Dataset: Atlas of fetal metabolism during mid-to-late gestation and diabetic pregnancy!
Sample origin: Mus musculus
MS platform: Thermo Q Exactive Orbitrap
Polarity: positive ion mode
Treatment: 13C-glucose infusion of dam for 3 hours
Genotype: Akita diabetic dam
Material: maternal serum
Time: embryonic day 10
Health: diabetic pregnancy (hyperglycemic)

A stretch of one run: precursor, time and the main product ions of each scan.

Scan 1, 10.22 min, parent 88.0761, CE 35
64.9727[36.7];72.0811[100.0];82.0910[41.8]

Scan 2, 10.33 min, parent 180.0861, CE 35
63.2461[64.9];72.7475[60.7];73.1631[57.1];79.4404[55.8];85.0290[100.0];91.6329[69.1];93.9094[68.1];127.0395[73.6];130.2959[72.6];131.4880[65.9];137.4287[70.0]

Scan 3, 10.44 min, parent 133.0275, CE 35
66.2993[16.8];70.0657[44.4];88.0220[100.0];90.1640[17.2];116.0709[34.6];117.8264[20.3]

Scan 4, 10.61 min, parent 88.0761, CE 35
51.5234[25.0];65.0249[32.8];72.0812[100.0];78.2875[31.8]

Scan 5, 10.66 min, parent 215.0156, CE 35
97.0535[5.2];102.9532[5.3];169.0103[6.8];215.0157[100.0]

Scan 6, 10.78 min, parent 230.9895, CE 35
56.1585[45.1];63.3313[48.3];71.5511[60.4];72.5586[61.1];80.1950[51.8];120.4165[56.2];141.0007[100.0];150.4783[55.3];158.0269[69.8]

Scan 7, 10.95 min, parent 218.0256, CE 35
99.0673[56.4];104.9946[55.7];124.0943[50.5];176.9619[100.0]

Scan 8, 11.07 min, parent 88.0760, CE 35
57.9604[36.3];58.2916[36.1];72.0814[100.0];75.6851[35.9]

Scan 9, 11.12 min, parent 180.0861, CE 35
81.9018[50.1];85.0290[100.0];103.0132[35.0]

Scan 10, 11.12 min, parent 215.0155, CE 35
58.0646[23.4];194.9743[27.6];215.0159[100.0]

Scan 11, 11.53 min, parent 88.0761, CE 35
66.3717[24.6];72.0818[100.0];76.3314[32.6]

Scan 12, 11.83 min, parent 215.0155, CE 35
75.0954[47.0];79.9803[53.1];137.1284[48.4];215.0168[100.0]

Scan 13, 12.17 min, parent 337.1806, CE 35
191.0762[100.0]

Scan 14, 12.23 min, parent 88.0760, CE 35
58.7121[38.0];68.3759[38.5];72.0816[100.0]

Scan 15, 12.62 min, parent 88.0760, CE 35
53.2369[38.1];54.1625[30.8];72.0816[100.0];78.5219[31.2];81.7938[31.8]

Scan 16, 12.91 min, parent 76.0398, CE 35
55.6158[35.4];76.0397[100.0]

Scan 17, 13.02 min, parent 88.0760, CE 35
53.3820[23.3];61.6762[18.7];72.0815[100.0];78.9512[21.8]

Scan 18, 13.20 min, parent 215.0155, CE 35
75.9298[81.9];178.9407[100.0];199.1298[81.6]

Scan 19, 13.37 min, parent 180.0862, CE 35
52.8143[71.9];60.5181[80.8];72.4169[76.6];77.0688[81.7];77.3545[80.7];80.3782[96.7];86.4297[89.5];109.2292[100.0];127.9247[96.9]

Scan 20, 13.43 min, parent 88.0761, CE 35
66.0708[23.5];71.9719[23.9];72.0818[100.0];75.0374[28.8]

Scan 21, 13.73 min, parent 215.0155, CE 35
55.3845[71.8];58.5207[84.8];68.3813[76.7];69.2618[100.0];73.0847[79.4];83.6406[98.7];101.4675[85.9]

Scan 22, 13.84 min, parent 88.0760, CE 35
51.6996[35.1];70.2206[40.6];71.7863[39.5];72.0814[100.0];72.7792[41.5];74.0120[41.7]

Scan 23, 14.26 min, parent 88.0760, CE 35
51.9043[22.0];52.6086[25.3];58.7964[23.5];70.8112[25.7];72.0814[100.0];75.5934[24.6]

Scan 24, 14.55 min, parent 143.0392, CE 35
51.0543[2.0];78.9976[4.4];91.0118[2.7];97.0078[20.2];97.9170[2.8];102.0133[2.9];102.9521[2.6];120.0236[100.0];124.9384[3.1]

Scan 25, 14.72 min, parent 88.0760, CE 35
58.3585[25.4];72.0453[27.6];72.0813[100.0]

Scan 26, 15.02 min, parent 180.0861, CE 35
68.9445[41.3];89.0605[44.7];97.0290[53.0];116.9474[48.6];156.9870[100.0];174.9848[80.3]

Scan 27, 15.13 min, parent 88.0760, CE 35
51.4869[22.7];54.1106[25.4];67.5879[28.9];72.0814[100.0]

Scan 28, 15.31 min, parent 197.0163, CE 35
174.0005[95.0];174.9846[100.0];184.1429[5.8];192.0119[11.2]

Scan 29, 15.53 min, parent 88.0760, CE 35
50.9951[20.7];53.6242[29.3];54.0277[21.6];54.1502[21.4];72.0816[100.0]

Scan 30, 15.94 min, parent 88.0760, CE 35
55.1413[19.0];58.7404[17.1];69.3753[18.6];72.0814[100.0];73.9099[18.3];75.9561[20.8]

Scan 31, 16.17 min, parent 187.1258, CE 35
64.0047[13.6];83.0857[22.2];88.0218[100.0];146.9251[19.1];187.1259[42.4]

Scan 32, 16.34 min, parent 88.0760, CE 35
53.1868[27.9];60.5435[32.9];72.0814[100.0];84.4394[33.9]

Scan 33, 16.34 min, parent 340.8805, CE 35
128.9534[100.0];234.9181[4.2]

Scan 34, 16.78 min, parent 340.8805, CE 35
128.9533[100.0];234.9172[3.0]

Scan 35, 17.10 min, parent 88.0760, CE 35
51.9352[25.5];60.9405[29.7];72.0814[100.0]

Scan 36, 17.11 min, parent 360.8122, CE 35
160.9010[15.8];176.8749[100.0]

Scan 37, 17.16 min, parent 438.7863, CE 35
176.8749[100.0]

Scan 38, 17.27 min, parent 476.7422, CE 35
176.8749[100.0];314.7868[9.3]

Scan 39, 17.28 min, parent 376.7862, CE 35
176.8749[100.0]

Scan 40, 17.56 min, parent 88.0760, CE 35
70.0883[22.0];72.0066[22.0];72.0813[100.0]

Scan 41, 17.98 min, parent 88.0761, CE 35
51.9940[2.9];66.0203[2.4];66.0844[2.7];70.0657[16.7];88.0760[100.0]

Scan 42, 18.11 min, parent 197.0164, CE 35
50.7566[4.5];55.7157[4.4];63.8691[5.0];66.3374[4.3];77.3940[4.5];91.2857[7.9];94.7761[5.6];98.4229[5.6];132.5832[6.5];148.4543[5.9];174.0006[100.0];174.9845[95.4]

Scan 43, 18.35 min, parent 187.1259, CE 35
76.0347[14.0];83.0862[26.4];88.0220[100.0];146.9253[33.6];187.1264[64.9]

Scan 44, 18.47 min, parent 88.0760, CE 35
57.9069[2.9];70.0657[24.2];84.0451[3.1];88.0760[100.0]

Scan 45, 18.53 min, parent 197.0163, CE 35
156.9752[5.6];174.0004[100.0];174.9845[99.4];192.0121[9.4];197.0179[3.3]

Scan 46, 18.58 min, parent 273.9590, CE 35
54.8219[20.0];60.9578[21.3];64.8798[23.9];138.7251[25.1];178.2734[27.1];178.5411[27.1];256.9334[100.0]

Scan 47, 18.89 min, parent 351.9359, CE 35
52.3674[42.6];52.8405[43.7];56.6624[51.4];58.1547[39.1];91.2855[100.0];98.4838[53.6];197.1010[56.3];206.0456[62.5];260.4580[54.1];316.9010[86.9]

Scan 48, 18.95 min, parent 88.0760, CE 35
50.6887[30.0];69.1149[28.1];72.0814[100.0];83.3963[32.3]

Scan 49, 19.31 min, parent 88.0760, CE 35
54.0570[32.4];63.0432[32.5];72.0816[100.0];75.8803[39.7]

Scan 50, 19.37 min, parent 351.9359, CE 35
91.2884[100.0];94.6772[68.5];116.8845[70.9];250.4890[86.0]

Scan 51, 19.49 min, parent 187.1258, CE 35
51.9166[16.0];83.0861[35.6];88.0219[100.0];115.0540[18.9];187.1266[78.6]
